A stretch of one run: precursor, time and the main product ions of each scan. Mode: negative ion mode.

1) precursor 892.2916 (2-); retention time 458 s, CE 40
172.945 90
188.645 72
214.998 77
231.706 82
245.750 74
370.733 73
429.376 88
1576.009 85
1716.449 100

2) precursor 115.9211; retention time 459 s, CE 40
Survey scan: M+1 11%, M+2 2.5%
99.926 42
100.926 1
115.921 100

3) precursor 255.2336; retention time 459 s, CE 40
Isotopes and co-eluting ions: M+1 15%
255.234 100
255.298 1

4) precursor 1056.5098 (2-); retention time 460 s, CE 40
207.411 57
248.624 50
382.263 63
793.836 66
1038.485 73
1047.003 100
1047.495 97
1056.501 71
1338.988 62

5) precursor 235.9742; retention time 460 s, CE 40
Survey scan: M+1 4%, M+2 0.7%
59.014 100
191.984 8
208.951 3
235.974 5

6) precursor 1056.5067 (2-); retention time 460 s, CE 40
158.027 57
171.557 56
180.666 49
206.663 56
331.826 60
658.141 67
820.000 58
1048.008 66
1056.499 100

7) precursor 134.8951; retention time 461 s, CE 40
55.044 1
55.962 1
59.891 1
99.926 5
117.919 1
134.895 100

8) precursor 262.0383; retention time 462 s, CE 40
62.067 48
130.017 100
131.015 72
262.040 82

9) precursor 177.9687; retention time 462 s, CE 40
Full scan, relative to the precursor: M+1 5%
59.014 100
90.924 4
91.932 2
151.953 3

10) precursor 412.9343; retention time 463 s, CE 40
59.014 100
94.864 31
137.971 31
184.154 27
341.173 38

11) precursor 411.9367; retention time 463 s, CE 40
59.014 100
60.578 30
98.356 31
116.843 29
235.974 45
298.529 30

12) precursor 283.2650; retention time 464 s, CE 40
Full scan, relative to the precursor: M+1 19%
70.815 1
283.265 100

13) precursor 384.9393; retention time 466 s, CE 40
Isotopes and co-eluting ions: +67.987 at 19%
59.014 100
91.960 19
197.941 21
270.153 19

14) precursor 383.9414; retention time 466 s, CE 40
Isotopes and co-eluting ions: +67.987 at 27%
59.014 100
114.916 25
135.856 27
197.980 30
207.980 34
235.975 64

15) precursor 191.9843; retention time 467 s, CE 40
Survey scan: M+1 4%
59.014 100
107.927 5

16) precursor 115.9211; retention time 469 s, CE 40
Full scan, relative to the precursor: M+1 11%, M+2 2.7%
99.926 42
100.926 1
115.921 100

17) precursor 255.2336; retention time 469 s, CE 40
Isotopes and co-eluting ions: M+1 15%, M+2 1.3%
255.168 1
255.234 100
255.318 1

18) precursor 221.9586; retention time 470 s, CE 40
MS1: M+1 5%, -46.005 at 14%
59.014 100
67.176 17
88.786 23
91.153 19
94.497 18
99.714 19
132.413 21
177.968 55
189.436 17
195.018 19

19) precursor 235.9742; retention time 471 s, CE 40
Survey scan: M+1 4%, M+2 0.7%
59.014 100
191.984 8
208.951 3
235.974 4

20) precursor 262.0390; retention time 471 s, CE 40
80.966 27
94.984 22
130.017 75
131.014 100
175.168 26
218.032 29
243.850 33
262.040 44

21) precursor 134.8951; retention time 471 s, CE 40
99.926 5
134.895 100

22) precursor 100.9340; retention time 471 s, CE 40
81.089 5
81.941 5
100.934 100

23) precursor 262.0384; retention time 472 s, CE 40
78.024 36
130.018 83
131.014 100
143.923 27
262.039 50

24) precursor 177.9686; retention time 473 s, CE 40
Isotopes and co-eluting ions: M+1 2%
59.014 100
90.924 5
151.953 4

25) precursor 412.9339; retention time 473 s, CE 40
59.014 100
129.913 97
162.048 75
180.877 75
226.197 82

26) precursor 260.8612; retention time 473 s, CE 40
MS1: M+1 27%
80.967 23
103.910 28
129.021 27
130.018 47
142.926 100
242.850 38
260.862 74

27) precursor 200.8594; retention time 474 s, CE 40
59.014 21
99.926 100
100.926 3
200.860 69

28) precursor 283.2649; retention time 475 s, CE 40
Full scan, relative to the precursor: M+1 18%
70.815 1
283.265 100

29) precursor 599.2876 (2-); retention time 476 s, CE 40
88.425 45
105.946 50
127.051 63
128.036 84
203.218 57
212.536 51
218.076 46
241.916 45
253.545 47
350.654 66
398.788 50
577.275 51
599.289 100
745.429 51

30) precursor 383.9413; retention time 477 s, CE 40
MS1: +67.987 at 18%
59.014 100
82.974 19
84.047 25
207.976 24
235.974 50

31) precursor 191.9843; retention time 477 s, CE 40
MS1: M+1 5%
59.014 100
107.927 6

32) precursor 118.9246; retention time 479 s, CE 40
61.013 1
99.926 2
101.924 11
101.931 2
102.930 1
106.080 1
118.925 100

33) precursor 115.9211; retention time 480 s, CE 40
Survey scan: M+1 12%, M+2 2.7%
99.926 43
100.926 1
115.921 100

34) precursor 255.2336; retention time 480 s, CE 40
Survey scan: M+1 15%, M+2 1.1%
255.172 1
255.234 100
255.300 1
255.310 1

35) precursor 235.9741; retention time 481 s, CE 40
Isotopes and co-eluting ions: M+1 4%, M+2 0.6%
59.014 100
191.985 8
208.951 3
235.974 5

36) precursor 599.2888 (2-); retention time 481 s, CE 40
105.496 28
110.691 28
208.453 35
302.290 100
336.435 34
359.315 31
512.748 32
616.534 34

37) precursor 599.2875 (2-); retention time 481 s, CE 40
87.114 85
143.779 90
502.005 90
577.273 100
783.943 96

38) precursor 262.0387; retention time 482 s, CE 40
130.018 77
131.014 100
244.031 20
262.039 24

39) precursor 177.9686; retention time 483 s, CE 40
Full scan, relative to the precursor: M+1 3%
59.014 100
90.924 4
91.932 4
151.953 3

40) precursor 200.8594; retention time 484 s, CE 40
59.014 19
99.926 100
100.926 4
200.860 70

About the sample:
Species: Mus musculus
Instrument: Thermo Q Exactive HF hybrid Orbitrap
Genotype: wild type
Material: anterior cingulate cortex
Strain: C57 (wild-type control for Shank3b)
Sample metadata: sample source: Anterior Cingulate Cortex; treatment: WT
Project: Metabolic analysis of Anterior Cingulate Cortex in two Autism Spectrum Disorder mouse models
